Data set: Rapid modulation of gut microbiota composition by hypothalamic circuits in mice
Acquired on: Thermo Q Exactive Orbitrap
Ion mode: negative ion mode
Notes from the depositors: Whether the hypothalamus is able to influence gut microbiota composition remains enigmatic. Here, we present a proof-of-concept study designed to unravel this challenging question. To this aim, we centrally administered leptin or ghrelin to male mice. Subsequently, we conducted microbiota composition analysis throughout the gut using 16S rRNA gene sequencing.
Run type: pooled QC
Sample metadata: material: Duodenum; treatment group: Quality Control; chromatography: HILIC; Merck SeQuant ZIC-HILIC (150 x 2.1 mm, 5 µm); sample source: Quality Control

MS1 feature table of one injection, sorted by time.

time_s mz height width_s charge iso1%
300 465.2991 3.0e4 20 - -
300 161.0108 2.7e4 23 - -
304 357.0552 6.3e5 17 - -
304 756.3414 4.3e5 17 1 38
304 333.0940 3.9e5 13 - -
304 371.0052 1.9e5 17 - -
304 90.9813 1.7e5 69 - -
304 373.0028 1.7e5 13 - -
304 539.1812 1.3e5 20 - -
304 61.9863 1.0e5 23 - -
304 140.0365 8.8e4 33 - -
304 110.0260 8.2e4 30 - -
304 182.9234 7.2e4 62 - -
304 806.3915 5.5e4 13 - -
304 244.0592 4.3e4 13 - -
304 228.9023 3.6e4 59 - -
304 232.0011 2.9e4 33 - -
307 151.0337 3.8e5 17 1 18
307 664.3028 2.0e5 17 1 45
307 187.0036 1.9e5 17 - -
307 91.9908 1.6e5 13 - -
307 265.0187 1.5e5 17 - -
307 65.9980 8.7e4 13 - -
307 714.5097 8.6e4 17 - -
307 150.9776 8.2e4 10 - -
307 362.1028 4.9e4 17 - -
310 197.0322 2.0e5 17 - -
310 108.0212 9.2e4 13 - -
310 189.0005 7.4e4 13 - -
310 158.0469 5.8e4 17 - -
310 163.0161 4.1e4 50 - -
310 90.9863 2.5e4 29 - -
313 188.0937 5.7e4 16 - -
313 183.0544 5.6e4 43 - -
313 152.9970 4.0e4 92 - -
317 444.3332 3.6e5 13 - -
317 66.0097 3.6e5 36 - -
317 106.0422 2.1e5 23 - -
317 145.0525 2.0e5 16 - -
317 85.0299 1.0e5 46 - -
317 136.0528 8.5e4 20 - -
317 171.0681 8.1e4 26 - -
317 236.0528 7.9e4 13 - -
317 134.0372 7.6e4 33 - -
317 447.1341 5.5e4 20 - -
317 155.0473 4.3e4 13 - -
320 706.3128 6.3e4 56 - -
320 239.9974 5.3e4 40 - -
323 132.8690 6.3e5 26 - -
323 136.8642 1.7e5 33 - -
323 163.0625 1.6e5 13 - -
323 138.8613 3.8e4 16 - -
327 193.0185 4.1e4 16 - -
327 187.0988 2.4e4 33 - -
327 277.9979 2.2e4 19 - -
330 145.0153 3.3e5 16 - -
333 91.9905 1.3e5 23 - -
333 168.9821 1.1e5 19 - -
336 139.0048 3.2e4 13 - -
336 79.9550 2.9e4 62 - -
336 71.7951 2.8e4 26 - -
340 514.3167 5.8e5 42 1 53
340 90.9805 1.2e5 23 - -
340 514.2224 1.1e5 46 - -
343 128.5744 4.4e5 29 - -
343 128.8251 1.2e5 29 - -
343 271.1272 7.7e4 29 - -
343 513.9772 7.1e4 29 - -
343 480.2753 3.6e4 32 - -
343 91.0220 3.3e4 55 - -
346 514.3361 2.8e5 32 1 28
346 514.3473 1.9e5 26 - -
349 473.1456 1.2e5 13 - -
349 408.0904 8.4e4 26 - -
352 547.2931 4.7e4 29 - -
352 91.0142 3.0e4 36 - -
356 151.9998 2.8e4 59 - -
356 94.0121 2.7e4 19 - -
359 312.0949 3.4e4 49 - -
359 220.9631 3.3e4 26 - -
362 182.9979 2.3e5 52 - -
362 121.0308 3.3e4 26 - -
362 142.0519 1.8e4 26 - -
365 134.8662 6.0e5 26 - -
365 147.0310 5.6e5 13 - -
365 160.8430 3.7e5 13 - -
365 162.8402 3.3e5 16 - -
365 211.0020 2.1e5 13 - -
365 169.0516 1.6e5 13 - -
365 119.0362 1.2e5 16 - -
365 96.0099 1.2e5 16 - -
365 204.0340 6.4e4 23 - -
365 172.0274 5.3e4 36 - -
365 112.9824 4.9e4 26 - -
365 138.0320 4.6e4 20 - -
365 124.0164 4.4e4 23 - -
365 126.0209 4.3e4 20 - -
365 137.0004 3.7e4 30 - -
365 85.0299 3.7e4 13 - -
365 116.9298 2.8e4 26 - -
